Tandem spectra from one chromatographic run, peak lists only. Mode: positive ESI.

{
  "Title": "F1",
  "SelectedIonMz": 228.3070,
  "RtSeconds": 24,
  "peak_mz": [137.995, 140.986, 141.963, 144.915, 145.932, 146.094, 149.095, 157.946, 159.970, 166.082, 168.074, 177.045, 183.025, 194.076, 205.004, 205.991, 209.086, 209.109, 211.108, 217.125],
  "abundance": [55, 77, 79, 50, 79, 62, 79, 61, 68, 52, 56, 76, 47, 59, 58, 64, 100, 67, 18, 91]
}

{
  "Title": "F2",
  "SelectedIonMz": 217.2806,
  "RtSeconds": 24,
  "peak_mz": [95.069, 100.988, 109.074, 128.034, 132.100, 146.994, 156.091, 174.988, 186.921, 198.054, 200.131, 200.968, 201.075],
  "abundance": [93, 20, 27, 87, 68, 70, 86, 59, 32, 66, 63, 39, 100]
}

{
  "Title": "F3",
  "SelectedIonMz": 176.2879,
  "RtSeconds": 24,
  "peak_mz": [96.077, 97.027, 97.064, 98.100, 111.107, 113.072, 115.972, 116.105, 118.085, 120.110, 129.113, 130.117, 132.043, 138.120, 141.017, 141.095, 141.140, 156.047, 158.116, 158.139, 159.076, 159.123],
  "abundance": [6, 39, 23, 43, 38, 33, 28, 23, 22, 91, 100, 36, 31, 91, 29, 28, 30, 18, 72, 31, 69, 28]
}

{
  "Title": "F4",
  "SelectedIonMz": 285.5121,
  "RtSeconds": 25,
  "peak_mz": [120.078, 120.956, 123.117, 130.046, 154.945, 160.073, 167.052, 221.026, 223.125, 227.086, 229.111, 241.040, 247.244, 260.098, 264.060, 267.137, 283.106, 283.153],
  "abundance": [82, 85, 73, 76, 60, 62, 100, 44, 55, 67, 51, 73, 75, 93, 98, 55, 55, 58]
}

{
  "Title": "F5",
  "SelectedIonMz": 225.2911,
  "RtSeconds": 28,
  "peak_mz": [113.963, 120.080, 128.943, 129.054, 142.063, 166.090, 168.976, 171.971, 178.999, 182.172, 182.957, 183.003, 185.983, 186.954, 186.991, 189.158, 195.131, 223.110],
  "abundance": [40, 69, 61, 20, 21, 53, 62, 47, 46, 46, 37, 26, 48, 100, 65, 40, 45, 60]
}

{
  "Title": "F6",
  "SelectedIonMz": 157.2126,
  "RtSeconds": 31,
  "peak_mz": [97.064, 98.963, 99.119, 113.933, 115.968, 116.977, 137.055, 137.141, 138.086, 140.000, 141.961, 145.937],
  "abundance": [87, 50, 100, 78, 43, 71, 49, 18, 59, 63, 65, 53]
}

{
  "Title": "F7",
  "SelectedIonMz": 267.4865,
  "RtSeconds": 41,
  "peak_mz": [109.103, 117.063, 123.117, 131.005, 138.133, 149.134, 151.145, 158.898, 177.968, 195.954, 197.103, 207.023, 209.118, 228.958, 249.260, 265.254],
  "abundance": [46, 49, 70, 100, 42, 74, 46, 41, 36, 54, 47, 42, 37, 44, 70, 39]
}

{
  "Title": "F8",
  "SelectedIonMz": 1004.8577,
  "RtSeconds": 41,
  "peak_mz": [463.023, 481.798, 544.794, 819.101, 820.861, 856.756, 898.957, 911.143, 943.998, 944.093, 945.015, 995.705],
  "abundance": [7, 5, 22, 21, 28, 27, 32, 26, 100, 39, 25, 40]
}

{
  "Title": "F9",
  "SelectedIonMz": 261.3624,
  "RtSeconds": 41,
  "peak_mz": [111.021, 203.208, 213.092, 243.126, 243.235],
  "abundance": [67, 74, 58, 100, 82]
}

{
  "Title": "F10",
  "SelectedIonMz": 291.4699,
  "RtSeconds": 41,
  "peak_mz": [113.079, 142.122, 144.100, 160.130, 160.149, 161.137, 225.957, 232.903, 243.940, 243.999, 261.174, 273.216, 276.147, 287.117, 287.161, 289.143],
  "abundance": [29, 100, 81, 80, 50, 29, 45, 45, 50, 40, 61, 48, 48, 26, 48, 38]
}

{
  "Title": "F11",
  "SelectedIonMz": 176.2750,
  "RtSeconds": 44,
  "peak_mz": [87.981, 107.000, 116.972, 117.873, 128.947, 130.025, 136.071, 146.994, 158.001, 158.119, 159.973, 174.111],
  "abundance": [44, 42, 40, 6, 15, 100, 39, 48, 31, 31, 29, 32]
}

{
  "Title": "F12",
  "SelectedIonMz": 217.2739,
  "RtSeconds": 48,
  "peak_mz": [128.993, 157.921],
  "abundance": [100, 66]
}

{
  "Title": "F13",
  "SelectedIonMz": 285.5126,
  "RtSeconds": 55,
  "peak_mz": [100.932, 100.996, 109.101, 133.085, 135.923, 191.843, 198.987, 199.206, 201.185, 207.943, 223.066, 225.109, 225.219, 241.033, 243.933, 247.244, 247.961, 249.191, 265.254, 281.285],
  "abundance": [60, 90, 75, 35, 63, 85, 54, 67, 92, 19, 31, 85, 62, 63, 83, 50, 13, 100, 62, 62]
}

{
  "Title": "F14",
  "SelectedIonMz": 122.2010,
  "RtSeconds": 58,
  "peak_mz": [102.012, 111.017],
  "abundance": [100, 92]
}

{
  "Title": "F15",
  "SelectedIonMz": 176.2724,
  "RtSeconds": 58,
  "peak_mz": [75.029, 90.975, 112.108, 129.117, 132.063, 135.946, 136.076, 144.109, 156.963, 158.001, 158.116, 158.960, 159.116],
  "abundance": [33, 9, 41, 47, 31, 44, 43, 40, 39, 41, 11, 100, 35]
}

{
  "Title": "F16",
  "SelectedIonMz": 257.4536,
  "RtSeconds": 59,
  "peak_mz": [106.064, 111.123, 130.086, 131.000, 131.114, 171.903, 172.974, 175.026, 181.159, 187.983, 195.915, 196.057, 210.891, 218.149, 221.035, 221.186, 223.137, 238.053, 239.159, 241.145, 255.117, 255.168],
  "abundance": [21, 100, 91, 70, 59, 75, 60, 51, 65, 51, 38, 44, 57, 97, 60, 64, 57, 68, 46, 65, 41, 65]
}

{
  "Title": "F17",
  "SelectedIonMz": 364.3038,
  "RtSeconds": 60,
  "peak_mz": [200.796, 205.050, 217.879, 250.042, 275.942, 280.071, 298.844, 298.920, 305.021, 305.247, 306.824, 323.067, 325.862, 331.978],
  "abundance": [19, 81, 94, 65, 71, 83, 37, 40, 67, 52, 87, 100, 83, 77]
}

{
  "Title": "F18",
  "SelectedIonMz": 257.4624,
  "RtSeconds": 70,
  "peak_mz": [109.103, 116.073, 166.862, 166.975, 173.079, 183.046, 186.918, 195.916, 199.094, 219.017, 219.211, 223.045, 229.988, 237.216, 239.147, 240.157],
  "abundance": [79, 67, 81, 77, 81, 87, 77, 60, 27, 62, 98, 100, 73, 92, 77, 62]
}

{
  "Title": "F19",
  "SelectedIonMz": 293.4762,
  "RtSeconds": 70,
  "peak_mz": [130.873, 139.044, 140.040, 141.111, 146.106, 160.133, 161.019, 161.135, 161.163, 181.046, 203.052, 225.112, 233.933, 240.867, 253.091, 273.222, 275.225, 291.156, 291.194],
  "abundance": [40, 44, 49, 39, 49, 100, 15, 47, 51, 28, 15, 31, 54, 40, 41, 30, 59, 44, 44]
}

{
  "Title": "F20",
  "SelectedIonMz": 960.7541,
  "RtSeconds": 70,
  "peak_mz": [183.097, 409.728, 426.257, 501.947, 577.932, 624.688, 804.403, 807.453, 858.323, 867.902, 873.738, 881.961, 883.781, 895.876, 900.921, 921.761, 945.056],
  "abundance": [81, 63, 11, 100, 75, 58, 40, 77, 60, 65, 75, 54, 28, 65, 46, 61, 25]
}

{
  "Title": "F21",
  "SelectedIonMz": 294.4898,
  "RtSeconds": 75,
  "peak_mz": [136.901, 144.987, 149.134, 153.912, 160.132, 161.142, 161.160, 165.124, 183.100, 185.084, 203.106, 209.112, 212.016, 219.020, 238.176, 250.946, 275.070, 275.225],
  "abundance": [28, 10, 28, 31, 100, 51, 16, 21, 38, 39, 10, 30, 22, 27, 30, 30, 4, 41]
}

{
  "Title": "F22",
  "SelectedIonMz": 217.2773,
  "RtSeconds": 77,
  "peak_mz": [83.031, 124.045, 126.990, 144.951, 152.039, 154.987, 156.077, 158.026, 168.911, 170.999, 173.063, 173.978, 174.989, 177.005, 177.933, 180.947, 183.103, 201.007],
  "abundance": [55, 9, 62, 48, 59, 56, 15, 48, 67, 59, 58, 70, 100, 47, 58, 67, 74, 61]
}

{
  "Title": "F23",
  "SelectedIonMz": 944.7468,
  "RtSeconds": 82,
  "peak_mz": [176.128, 181.081, 478.701, 510.406, 596.695, 708.795, 721.035, 749.108, 750.121, 752.139, 824.918, 829.931, 856.731, 921.898, 922.865, 923.875, 929.113, 931.309],
  "abundance": [51, 100, 22, 12, 53, 86, 39, 27, 24, 75, 31, 78, 53, 22, 25, 37, 43, 55]
}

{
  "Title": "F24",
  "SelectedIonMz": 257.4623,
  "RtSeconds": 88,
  "peak_mz": [133.083, 177.019, 181.151, 182.920, 187.166, 196.969, 219.208, 220.031, 237.222, 250.008, 255.155, 255.263],
  "abundance": [80, 100, 96, 72, 78, 87, 85, 93, 78, 91, 98, 33]
}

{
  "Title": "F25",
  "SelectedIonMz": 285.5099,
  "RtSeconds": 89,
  "peak_mz": [86.079, 95.091, 101.060, 109.101, 118.092, 127.064, 132.899, 153.064, 171.137, 171.991, 215.200, 222.991, 223.091, 227.011, 227.212, 238.056, 242.224, 246.004, 259.047, 265.260, 267.266, 283.156],
  "abundance": [65, 68, 73, 77, 65, 68, 70, 62, 64, 80, 64, 76, 71, 68, 71, 74, 88, 80, 73, 100, 62, 61]
}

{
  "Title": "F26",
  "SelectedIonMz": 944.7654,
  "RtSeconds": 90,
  "peak_mz": [401.279, 403.858, 457.785, 474.818, 554.776, 576.407, 622.447, 651.294, 699.852, 703.382, 703.635, 708.827, 709.029, 713.368, 717.359, 753.728, 789.346, 792.967, 808.969, 810.542, 853.718, 917.296],
  "abundance": [88, 84, 32, 82, 68, 54, 80, 52, 66, 44, 94, 74, 34, 92, 12, 58, 86, 100, 54, 32, 46, 24]
}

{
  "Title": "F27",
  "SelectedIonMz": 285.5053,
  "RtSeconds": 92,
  "peak_mz": [94.856, 113.127, 127.073, 135.022, 164.984, 187.013, 187.168, 195.169, 197.017, 215.199, 220.796, 225.119, 239.045, 243.225, 243.756, 247.247, 251.233, 252.022, 260.933, 265.248, 269.947],
  "abundance": [36, 52, 57, 23, 39, 48, 81, 63, 53, 100, 58, 52, 33, 42, 11, 55, 59, 53, 26, 51, 34]
}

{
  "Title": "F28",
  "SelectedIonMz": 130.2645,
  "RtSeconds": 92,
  "peak_mz": [108.800, 128.057],
  "abundance": [56, 100]
}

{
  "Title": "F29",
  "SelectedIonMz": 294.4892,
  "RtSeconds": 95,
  "peak_mz": [133.156, 134.967, 136.074, 160.129, 161.136, 168.059, 168.958, 171.152, 184.119, 200.861, 208.983, 222.003, 230.109, 237.032, 239.012, 240.043, 246.051, 250.971, 276.858, 277.205, 279.233],
  "abundance": [34, 42, 37, 100, 34, 14, 46, 37, 50, 32, 29, 50, 35, 24, 38, 16, 56, 46, 43, 37, 40]
}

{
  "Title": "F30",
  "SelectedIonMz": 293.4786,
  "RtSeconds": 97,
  "peak_mz": [89.987, 99.117, 123.044, 139.040, 140.111, 142.858, 143.127, 160.133, 161.112, 166.053, 177.965, 183.060, 187.016, 203.029, 213.194, 226.876, 234.814, 267.875, 273.216, 291.081, 291.116, 291.187],
  "abundance": [30, 28, 43, 25, 23, 27, 29, 66, 29, 25, 22, 24, 30, 22, 26, 23, 32, 23, 100, 69, 29, 23]
}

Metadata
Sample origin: Homo sapiens
Mass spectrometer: maXis
This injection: material: skin swab; method: electrospray ionization (positive), C18 reverse phase, maXis Impact; extract: ethanol-water (1:1); clinical group: healthy
Title: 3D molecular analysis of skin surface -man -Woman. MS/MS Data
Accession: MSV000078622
